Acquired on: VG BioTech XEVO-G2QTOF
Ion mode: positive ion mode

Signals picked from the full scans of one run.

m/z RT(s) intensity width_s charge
112.017 367 5.9e2 4 -
453.262 367 7.8e2 2 1
486.258 367 6.5e2 0 -
281.156 367 5.8e2 1 -
532.321 367 6.6e2 1 -
548.319 367 5.1e2 1 -
465.226 368 4.9e2 3 -
467.236 368 1.3e3 3 -
433.239 368 5.4e2 1 -
201.164 368 1.3e3 5 -
486.252 369 5.7e2 1 -
431.225 369 5.3e2 2 -
504.295 369 8.0e2 2 -
265.157 369 5.8e2 2 -
447.214 369 5.3e2 3 -
449.237 369 7.7e2 1 -
470.264 369 6.8e2 2 -
284.173 369 6.7e2 3 -
203.180 369 1.1e3 4 1
467.227 369 5.6e2 1 -
487.265 369 5.5e2 2 -
487.271 370 7.0e2 3 -
267.176 370 6.9e2 2 -
532.319 370 5.4e2 2 -
441.295 370 5.1e2 2 -
309.184 370 5.2e2 1 -
425.311 370 5.0e2 1 -
569.235 370 1.4e3 1 -
505.227 370 5.2e2 1 -
551.226 371 1.4e3 3 -
397.131 371 1.3e3 2 -
483.235 371 5.5e2 2 -
550.220 371 1.6e3 3 -
425.305 371 1.3e3 3 1
443.320 371 1.1e3 1 -
570.238 371 5.0e2 3 -
569.216 371 5.3e2 1 -
505.221 371 6.3e2 1 -
423.293 371 7.2e2 2 -
226.181 372 1.5e3 2 1
467.245 372 1.2e3 3 -
172.105 372 5.2e2 3 -
407.294 372 8.3e2 2 -
255.195 372 7.9e2 2 -
483.226 372 5.5e2 1 -
301.215 372 9.0e2 2 -
237.186 372 5.6e2 1 -
546.305 372 5.5e2 2 -
397.132 372 1.1e3 2 -
550.205 372 5.6e2 1 -
467.243 373 1.3e3 4 -
441.300 373 5.3e2 1 -
486.257 373 1.2e3 1 -
283.168 373 1.3e3 2 1
548.315 373 7.5e2 2 -
469.266 373 8.2e2 1 -
267.173 373 7.3e2 0 -
301.177 373 6.8e2 2 -
437.263 373 6.5e2 4 -
1005.519 374 8.1e2 3 -
535.238 374 7.7e2 2 -
301.181 374 7.6e2 3 -
265.159 374 6.7e2 3 -
520.285 374 6.8e2 3 -
568.217 374 6.6e2 0 -
487.267 374 5.9e2 6 -
449.231 374 1.8e3 3 1
548.321 374 8.2e2 2 -
437.274 374 6.2e2 3 1
533.216 374 5.0e2 1 -
486.258 374 1.3e3 2 -
367.157 374 7.0e2 3 -
453.262 374 1.2e3 4 1
1071.493 374 6.9e2 2 1
125.096 376 1.4e3 4 -
471.273 376 1.7e3 4 -
287.236 376 5.9e2 2 -
123.080 376 1.0e3 3 -
203.179 376 1.1e3 3 -
170.089 376 7.6e2 4 -
533.224 376 4.9e2 3 -
435.252 376 1.1e3 5 -
261.221 377 1.2e3 3 -
243.211 377 5.6e2 3 -
489.272 377 5.2e2 2 -
241.216 378 8.3e2 3 -
567.224 378 7.2e2 2 -
287.235 378 5.2e2 2 -
269.226 378 9.5e2 3 -
451.243 378 9.1e2 2 -
600.297 378 1.2e3 2 -
453.257 378 8.4e2 1 -
600.289 378 8.6e2 2 1
549.214 378 9.0e2 2 1
471.263 378 9.1e2 2 -
707.364 379 1.3e3 3 1
469.262 379 6.8e2 2 -
600.297 379 1.1e3 1 -
158.961 379 7.6e2 9 -
527.237 380 6.6e2 1 1
112.017 380 6.0e2 2 -
286.186 380 5.0e2 1 -
203.179 380 8.7e2 4 -
534.342 380 1.2e3 4 -
506.311 381 1.2e3 4 -
435.258 381 1.1e3 3 -
527.244 381 8.1e2 1 1
1015.511 381 1.2e3 1 1
1015.538 381 6.6e2 2 -
435.252 381 1.3e3 2 1
527.241 381 8.5e2 2 -
423.289 382 5.4e2 1 -
286.188 382 1.3e3 2 -
648.344 382 5.0e2 1 -
425.302 382 9.6e2 1 -
534.335 382 8.3e2 2 -
283.172 382 7.3e2 1 -
648.332 382 7.4e2 1 -
669.265 383 5.4e2 1 -
532.325 383 9.0e2 2 -
975.546 383 1.1e3 2 -
595.293 383 5.4e2 2 -
470.261 383 1.0e3 2 -
992.571 384 5.1e2 1 -
265.159 384 1.1e3 4 1
269.188 384 7.2e2 1 -
323.201 384 6.8e2 3 -
203.180 384 6.1e2 2 -
265.162 384 9.2e2 1 1
955.535 384 5.2e2 1 -
973.528 384 1.0e3 1 -
1013.511 384 6.1e2 1 -
532.329 384 1.5e3 4 -
990.567 384 7.1e2 1 -
525.226 384 1.4e3 3 -
973.537 384 1.1e3 1 -
1011.483 384 6.5e2 2 1
415.227 385 1.4e3 3 1
284.173 385 6.9e2 1 -
991.552 385 5.0e2 1 -
973.554 385 6.3e2 1 -
203.179 385 5.2e2 1 -
515.213 385 1.0e3 2 -
974.536 385 7.1e2 2 -
435.254 386 9.8e2 1 1
467.239 386 5.3e2 1 -
975.554 386 5.2e2 1 -
435.251 386 1.2e3 1 -
453.274 386 7.9e2 1 -
471.266 386 6.7e2 1 -
515.206 387 6.4e2 2 -
525.222 387 6.1e2 1 -
453.258 387 1.0e3 1 -
423.290 387 9.9e2 2 1
441.307 387 5.7e2 2 -
158.961 388 8.7e2 19 -
440.286 389 1.1e3 1 -
709.384 389 7.4e2 1 1
265.157 389 5.0e2 0 -
457.292 389 9.7e2 1 1
705.354 389 6.5e2 2 1
457.302 389 7.5e2 1 -
691.374 389 7.4e2 1 -
443.312 390 6.1e2 2 -
457.292 390 5.6e2 1 -
275.628 390 5.2e2 3 -
443.319 390 8.1e2 3 -
426.313 390 7.9e2 2 -
418.250 390 6.4e2 1 -
1016.541 390 6.0e2 1 -
751.395 390 5.2e2 2 -
1016.519 390 6.1e2 1 1
454.274 390 1.5e3 1 1
532.329 390 5.5e2 3 -
994.585 391 6.9e2 1 -
143.070 391 1.0e3 3 -
437.260 391 7.4e2 1 -
691.365 391 6.8e2 3 1
999.547 391 5.1e2 3 -
312.204 391 6.2e2 3 -
534.342 391 1.0e3 3 1
977.562 391 7.3e2 2 1
995.590 391 7.2e2 1 -
1015.516 391 1.5e3 2 1
418.245 391 6.0e2 2 -
691.375 391 4.9e2 1 -
171.101 391 1.2e3 3 -
1016.520 391 9.9e2 2 1
487.272 391 7.2e2 3 -
994.594 392 6.8e2 1 -
266.163 392 6.5e2 1 -
943.537 392 6.3e2 1 -
527.243 392 1.4e3 2 1
959.553 392 8.4e2 3 1
487.266 392 6.8e2 3 -
437.263 392 8.9e2 1 -
923.524 392 7.9e2 3 -
516.326 392 5.8e2 1 -
960.548 392 5.6e2 3 1
924.541 392 5.6e2 2 -
